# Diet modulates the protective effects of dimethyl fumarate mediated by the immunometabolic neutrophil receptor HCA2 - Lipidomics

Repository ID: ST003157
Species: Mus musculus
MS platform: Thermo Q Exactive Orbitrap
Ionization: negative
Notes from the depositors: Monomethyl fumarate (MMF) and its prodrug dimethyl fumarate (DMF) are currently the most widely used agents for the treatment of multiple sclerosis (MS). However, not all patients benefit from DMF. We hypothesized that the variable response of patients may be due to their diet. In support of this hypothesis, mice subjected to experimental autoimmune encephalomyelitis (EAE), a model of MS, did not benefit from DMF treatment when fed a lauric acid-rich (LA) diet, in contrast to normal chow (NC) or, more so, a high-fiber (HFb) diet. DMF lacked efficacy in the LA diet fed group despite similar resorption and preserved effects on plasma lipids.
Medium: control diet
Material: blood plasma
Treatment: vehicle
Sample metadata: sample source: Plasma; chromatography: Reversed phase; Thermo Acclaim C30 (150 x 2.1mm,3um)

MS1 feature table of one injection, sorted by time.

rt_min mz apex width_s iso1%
15.31 888.6161 1.0e5 13 -
15.33 994.7311 1.5e5 11 64
15.33 824.6650 5.3e4 9 -
15.33 1062.7179 4.9e4 7 -
15.36 1497.9267 2.1e5 11 -
15.36 794.6099 1.7e5 12 53
15.36 970.6016 3.7e4 14 -
15.39 892.5698 4.4e5 12 49
15.39 960.5576 3.7e5 12 52
15.39 1028.5456 2.7e5 12 51
15.39 804.5953 1.9e5 13 54
15.39 1096.5326 1.7e5 12 54
15.39 1164.5201 1.4e5 12 66
15.39 1076.8380 1.3e5 9 70
15.39 873.6931 1.1e5 11 -
15.39 1232.5051 1.0e5 11 54
15.39 1485.9260 9.9e4 11 -
15.39 654.5626 9.7e4 9 -
15.39 946.5571 8.7e4 14 -
15.39 1300.4931 8.1e4 12 55
15.39 944.5620 7.4e4 16 61
15.39 814.5558 6.1e4 9 54
15.39 950.5267 5.2e4 8 -
15.39 1368.4795 5.1e4 8 -
15.39 927.5779 4.6e4 11 -
15.39 882.5818 4.4e4 11 57
15.39 1018.5143 4.2e4 11 -
15.39 872.5817 4.1e4 11 -
15.39 950.5691 4.1e4 9 -
15.39 882.5414 3.9e4 8 -
15.39 841.5739 3.7e4 11 -
15.43 964.6347 3.0e5 11 54
15.43 664.5914 3.0e5 11 54
15.43 750.5476 2.6e5 11 45
15.43 618.5851 2.2e5 11 49
15.43 968.7151 2.0e5 11 62
15.43 842.6760 1.3e5 13 -
15.43 765.6069 1.1e5 9 -
15.43 978.6465 9.5e4 14 63
15.43 1032.6223 8.5e4 13 65
15.43 1036.7025 8.1e4 9 -
15.43 832.6081 7.6e4 22 -
15.43 910.6001 7.5e4 9 -
15.43 912.5977 7.0e4 9 -
15.43 1100.6104 6.0e4 9 54
15.43 1114.6230 5.1e4 11 -
15.43 620.5996 4.5e4 11 -
15.43 905.6866 4.4e4 9 -
15.46 910.6582 4.4e5 16 59
15.46 814.6808 4.3e5 11 51
15.46 866.6308 3.6e5 13 52
15.46 890.6315 1.2e5 23 53
15.46 934.6179 7.8e4 13 54
15.46 1046.6335 6.1e4 16 68
15.46 880.6916 5.8e4 11 -
15.46 851.6618 5.6e4 11 -
15.46 852.6524 5.2e4 14 -
15.51 912.6728 3.1e5 19 -
15.51 1002.6066 4.9e4 12 -
15.51 1391.5490 4.9e4 14 -
15.51 1139.5838 4.2e4 17 67
15.51 1191.6002 3.9e4 15 -
15.51 1071.5951 3.8e4 12 -
15.55 927.6779 5.0e5 15 53
15.55 995.6653 3.1e5 17 43
15.55 799.6683 2.3e5 15 53
15.55 1198.6202 2.2e5 17 65
15.55 1063.6527 2.2e5 17 47
15.55 1333.5904 2.1e5 17 72
15.55 1131.6397 2.0e5 15 42
15.55 1266.6068 1.7e5 17 -
15.55 1401.5783 1.5e5 17 68
15.55 1469.5662 1.3e5 16 67
15.55 814.6012 7.5e4 19 58
15.55 1255.5726 6.2e4 24 -
15.55 1323.5612 5.9e4 27 -
15.55 980.6638 5.8e4 17 -
15.55 1605.5407 5.6e4 21 70
15.55 1459.5388 5.3e4 19 -
15.55 1257.5785 4.6e4 30 -
15.55 1282.5901 4.5e4 24 58
15.55 895.6652 4.4e4 32 -
15.55 1214.6012 4.3e4 17 -
15.55 1673.5246 4.0e4 10 71
15.55 908.6797 4.0e4 12 64
15.58 1161.7391 8.9e4 17 59
15.58 944.6776 7.2e4 17 -
15.58 1415.5962 6.9e4 28 -
15.58 1551.5704 4.4e4 31 -
15.58 1350.5738 4.1e4 22 -
15.58 1055.6248 3.5e4 15 -
15.60 1537.5540 9.0e4 21 72
15.60 1187.7542 4.9e4 17 71
15.60 802.4868 4.8e4 48 37
15.60 1527.5215 4.2e4 19 -
15.60 942.6565 4.1e4 10 -
15.63 804.5775 7.6e4 66 49
15.63 957.7428 5.2e4 10 -
15.63 850.5622 4.7e4 64 48
15.63 677.4018 3.9e4 17 -
15.63 1461.5398 3.8e4 15 -
15.63 652.6273 3.6e4 8 -
15.65 498.7860 2.6e5 7 -
15.65 512.8016 2.4e5 7 14
15.65 1564.9113 1.6e5 13 84
15.65 500.7862 1.5e5 7 -
15.65 792.5945 1.1e5 10 47
15.65 526.8170 9.8e4 19 -
15.65 1383.8771 7.7e4 10 70
15.65 496.7900 6.6e4 8 -
15.65 510.8053 5.9e4 21 -
15.65 528.8174 5.8e4 8 -
15.65 539.7882 4.8e4 24 -
15.65 394.8914 4.5e4 28 -
15.65 516.7972 4.5e4 24 -
15.65 1451.8645 4.2e4 7 -
15.65 704.4289 4.2e4 26 -
15.65 502.7814 3.6e4 24 -
15.67 1632.8972 7.1e4 11 102
15.67 640.5920 6.3e4 13 -
15.67 822.6040 5.2e4 11 -
15.67 1700.8891 4.7e4 11 -
15.71 700.6048 4.0e5 14 -
15.71 864.6160 1.5e5 12 59
15.71 832.6221 8.8e4 11 -
15.71 778.6209 6.3e4 13 41
15.71 703.6086 5.6e4 18 -
15.71 842.6322 4.7e4 13 -
15.71 718.5784 4.0e4 11 -
15.71 1004.7298 3.7e4 8 -
15.71 754.6607 3.6e4 11 -
15.74 886.6581 6.2e5 16 49
15.74 833.6790 4.3e5 16 48
15.74 939.6835 3.8e5 16 55
15.74 637.5916 2.3e5 11 -
15.74 1007.6716 2.1e5 16 58
15.74 752.5633 1.9e5 11 48
15.74 727.6241 1.8e5 13 48
15.74 811.6723 1.6e5 16 -
15.74 1075.6585 1.6e5 18 65
15.74 1143.6460 1.4e5 18 60
15.74 1036.7570 1.3e5 9 50
15.74 970.7312 1.2e5 10 64
15.74 954.6466 1.2e5 16 57
15.74 1211.6334 1.1e5 34 65
15.74 591.5860 1.1e5 11 51
15.74 726.5477 1.0e5 10 -
15.74 1279.6207 9.0e4 30 66
15.74 1347.6077 8.3e4 32 59
15.74 654.5829 8.0e4 11 -
15.74 773.6562 6.2e4 13 51
15.74 627.5625 6.2e4 10 -
15.74 1039.7257 5.5e4 11 55
15.74 1090.6208 4.9e4 14 85
15.74 1038.7172 4.4e4 10 -
15.74 885.7147 4.4e4 10 -
15.74 1105.6272 4.2e4 10 -
15.74 1416.5991 4.1e4 28 -
15.74 990.7494 4.0e4 9 -
15.74 826.6376 3.9e4 13 -
15.74 828.5337 3.8e4 13 -
15.74 589.9028 3.8e4 39 -
15.74 497.1399 3.7e4 85 -
15.74 1158.6082 3.7e4 18 82
15.79 782.6106 5.2e5 13 47
15.79 854.6771 4.4e5 13 49
15.79 678.6077 4.0e5 10 44
15.79 632.6014 2.3e5 10 55
15.79 808.6704 1.9e5 13 53
15.79 668.5787 1.2e5 10 56
15.79 695.5981 1.2e5 10 35
15.79 892.6468 1.1e5 15 46
15.79 850.5987 1.1e5 13 49
15.79 901.6659 9.4e4 16 48
15.79 744.5948 8.4e4 17 44
15.79 1022.6344 7.8e4 16 54
15.79 922.6603 6.5e4 9 -
15.79 986.5765 6.3e4 10 -
15.79 918.5893 6.2e4 13 55
15.79 1483.5822 5.7e4 35 76
15.79 1054.5632 4.8e4 9 -
15.79 1104.7420 4.6e4 9 54
15.79 1037.6410 4.3e4 14 -
15.83 856.6273 2.4e5 11 59
15.83 812.6673 2.4e5 13 50
15.83 969.6533 6.0e4 13 -
15.83 924.6146 5.9e4 11 -
15.83 646.6176 4.6e4 11 -
15.83 928.8390 4.1e4 35 -
15.86 701.6080 4.1e5 13 44
15.86 816.6157 3.6e5 16 46
15.86 918.6642 9.8e4 20 70
15.86 884.6031 7.6e4 11 47
15.86 605.8901 4.4e4 37 -
15.86 537.9018 3.8e4 43 -
15.86 952.5909 3.7e4 10 -
15.86 874.8666 3.7e4 39 -
15.86 592.8868 3.7e4 35 -
15.89 674.5883 5.8e5 14 44
15.89 806.6104 5.4e5 14 58
15.89 874.5990 1.3e5 14 54
15.89 848.6437 1.1e5 18 -
15.89 752.6046 1.1e5 8 42
15.89 942.5861 7.2e4 8 -
15.89 800.5177 6.8e4 8 50
15.89 790.6007 6.8e4 24 52
15.89 798.5993 6.2e4 8 -
15.89 1010.5737 5.7e4 10 56
15.89 1078.5615 4.1e4 8 -
15.89 766.5567 4.0e4 8 -
15.89 884.6743 4.0e4 13 -
15.89 698.6320 3.7e4 21 -
15.92 946.6929 1.6e5 14 57
15.92 945.6894 9.1e4 14 -
15.92 932.7943 7.7e4 6 59
15.92 1675.5443 5.1e4 16 -
15.92 729.6473 4.5e4 8 -
15.96 890.6965 5.8e5 9 60
15.96 877.7039 4.5e5 12 52
15.96 1389.5767 3.9e5 17 68
15.96 1457.5654 3.3e5 16 61
15.96 842.6756 2.7e5 11 50
15.96 971.6245 2.6e5 14 46
15.96 1525.5517 2.5e5 14 59
15.96 652.5902 2.4e5 14 41
15.96 794.6083 2.4e5 11 39
15.96 1131.6430 2.3e5 15 53
15.96 958.6846 2.2e5 9 47
15.96 1107.5999 2.1e5 16 54
15.96 1199.6317 2.1e5 16 63
15.96 1063.6553 2.1e5 17 59
15.96 606.5842 2.0e5 11 39
15.96 1267.6175 1.8e5 15 64
15.96 1335.6056 1.7e5 17 60
15.96 1986.2858 1.7e5 9 89
15.96 1175.5862 1.7e5 15 56
15.96 1311.5600 1.6e5 16 53
15.96 796.6684 1.6e5 11 -
15.96 880.6681 1.5e5 11 38
15.96 1471.5821 1.4e5 15 65
15.96 1403.5934 1.4e5 18 64
15.96 1066.6280 1.3e5 14 63
15.96 1134.6169 1.3e5 17 45
15.96 1593.5407 1.2e5 18 85
15.96 1202.6045 1.2e5 14 61
15.96 998.6430 1.2e5 15 55
15.96 830.6729 1.0e5 11 -
15.96 1338.5775 1.0e5 15 41
15.96 2122.2608 1.0e5 13 132
15.96 1539.5687 8.8e4 18 89
15.96 1515.5243 8.2e4 19 60
15.96 650.6115 8.1e4 10 -
15.96 1661.5275 7.6e4 15 93
15.96 1026.6741 7.1e4 11 -
15.96 642.5612 6.6e4 12 -
15.96 1406.5645 6.5e4 20 95
15.96 2258.2336 6.2e4 9 77
15.96 1607.5571 6.2e4 18 73
15.96 1179.5995 6.0e4 14 73
15.96 1474.5527 5.8e4 19 90
15.96 1247.5821 5.7e4 17 -
15.96 696.6166 5.5e4 10 -
15.96 1013.6792 5.4e4 9 84
15.96 1583.5076 5.3e4 17 64
15.96 975.6368 5.2e4 12 -
15.96 853.6434 5.1e4 12 -
15.96 1461.5523 5.1e4 16 -
15.96 1094.6638 4.9e4 9 -
15.96 1315.5680 4.8e4 14 67
15.96 817.6795 4.8e4 9 -
15.96 1229.6391 4.7e4 13 -
15.96 1161.6531 4.6e4 14 -
15.96 1112.6153 4.4e4 10 -
15.96 1610.5282 4.3e4 28 -
15.96 1651.4966 4.2e4 14 -
15.96 2327.2276 4.0e4 12 -
15.96 1213.6447 4.0e4 32 -
15.96 1093.6671 3.9e4 13 -
15.96 1365.6133 3.9e4 13 -
15.96 1529.5386 3.6e4 27 -
16.02 1321.5897 5.6e5 16 61
16.02 835.6500 2.9e5 25 48
16.02 1039.6127 2.4e5 16 55
16.02 903.6376 2.3e5 16 58
16.02 868.6905 2.2e5 10 61
16.02 1646.3530 2.2e5 10 86
16.02 1782.3272 2.0e5 10 117
16.02 1714.3402 2.0e5 9 97
16.02 1850.3113 1.8e5 10 104
16.02 1243.5734 1.7e5 14 57
16.02 862.6680 1.7e5 14 50
16.02 1918.3002 1.7e5 13 125
16.02 2054.2725 1.2e5 9 119
16.02 1379.5480 1.1e5 17 70
16.02 1447.5348 1.1e5 17 65
16.02 930.6558 1.1e5 14 57
16.02 1270.5904 1.0e5 17 75
16.02 996.6723 9.5e4 14 -
16.02 2190.2471 8.3e4 10 131
16.02 796.6251 7.3e4 10 -
16.02 1059.5977 7.3e4 15 -
16.02 1043.6237 6.5e4 12 -
16.02 840.6156 6.0e4 13 -
16.02 1383.5530 5.7e4 14 -
16.02 889.7069 5.4e4 12 -
16.02 1542.5417 5.3e4 15 80
16.02 1263.5580 5.1e4 15 70
16.02 1393.5594 5.1e4 15 60
16.02 1729.5136 4.9e4 24 -
16.02 992.6087 4.9e4 22 -
16.02 1908.2720 3.8e4 9 90
16.02 2069.2835 3.7e4 9 -
16.02 1281.6325 3.7e4 33 -
16.02 1257.5899 3.6e4 13 -
16.04 866.6309 2.4e5 13 54
16.04 831.6106 2.3e5 10 -
16.04 728.5613 1.3e5 8 42
16.04 928.6841 1.2e5 17 -
16.04 868.6442 1.2e5 13 -
16.04 694.6367 8.9e4 17 -
16.04 897.6830 7.5e4 22 -
16.04 1127.5858 6.8e4 13 48
16.04 1195.5691 6.3e4 13 -
16.04 966.5819 5.0e4 9 -
16.04 934.6166 4.8e4 6 -
16.04 744.5584 4.6e4 11 -
16.04 1005.6244 3.9e4 6 -
16.04 1399.5352 3.6e4 16 -
16.07 498.7855 1.8e5 17 -
16.07 686.4267 9.5e4 17 56
16.07 526.8167 8.0e4 11 -
16.07 541.4644 6.4e4 22 -
16.07 394.8916 5.3e4 27 -
16.07 899.6003 5.2e4 8 -
16.07 539.7885 4.4e4 13 -
16.10 512.8010 1.9e5 17 -
16.10 500.7858 1.3e5 16 -
16.10 676.3987 1.2e5 17 41
16.10 352.8544 1.1e5 16 -
16.10 858.6400 1.1e5 17 -
16.10 648.3672 9.7e4 17 44
16.10 658.3963 9.4e4 17 43
16.10 991.6101 7.7e4 13 -
16.10 366.8701 6.8e4 16 -
16.10 528.8173 5.5e4 8 -
16.10 553.8046 5.5e4 16 -
16.10 704.4288 5.4e4 18 53
16.10 714.4592 5.3e4 16 50
16.10 483.7979 5.0e4 18 -
16.10 428.0705 4.6e4 12 -
16.12 920.6781 1.5e5 24 59
16.12 469.7824 3.8e4 13 -
16.15 668.6226 1.1e5 13 43
16.15 1054.7687 5.9e4 10 -
16.15 1053.7639 5.5e4 12 -
16.15 714.6272 5.2e4 12 -
16.17 876.6143 3.9e5 13 49
16.17 944.6023 1.9e5 13 61
16.17 1080.5761 1.3e5 10 54
16.17 1148.5651 9.3e4 13 60
16.17 1216.5515 5.9e4 11 72
16.17 1284.5406 5.0e4 11 79
16.20 832.6509 7.1e5 10 53
16.20 859.6620 4.2e5 10 57
16.20 978.6518 2.1e5 10 44
16.20 1012.5899 1.6e5 13 61
16.20 770.6091 1.1e5 11 44
16.20 856.6934 1.1e5 10 -
16.20 886.7037 8.4e4 10 57
16.20 1046.6415 6.3e4 10 71
16.20 730.5787 6.1e4 11 -
16.20 1090.8540 5.7e4 10 78
16.20 958.5759 4.4e4 10 -
16.24 874.7035 6.1e5 12 59
16.24 828.6980 4.0e5 10 54
16.24 678.6076 3.0e5 10 43
16.24 632.6014 1.9e5 12 53
16.24 942.6913 1.4e5 12 55
16.24 864.6753 1.2e5 12 60
16.24 668.5792 1.0e5 12 49
16.24 872.6802 1.0e5 8 -
16.24 924.6747 1.0e5 15 -
16.24 894.6627 8.7e4 28 46
16.24 968.6017 5.4e4 16 66
16.24 1010.6787 4.4e4 8 -
16.24 1114.6309 3.8e4 10 -
16.26 756.5952 3.4e5 13 42
16.26 693.5498 1.2e5 10 37
16.26 695.5981 9.1e4 12 42
16.26 824.5825 6.6e4 13 62
16.26 1056.7446 6.5e4 13 67
16.26 1036.5898 4.5e4 15 61
16.26 960.5631 4.2e4 15 -
16.31 900.6130 9.6e4 16 52
16.34 832.6248 2.9e5 17 55
16.34 922.6953 2.7e5 21 54
16.34 1510.9423 6.5e4 11 82
16.34 990.6814 4.8e4 21 58
16.36 784.6269 1.8e5 15 39
16.36 820.6487 1.0e5 21 57
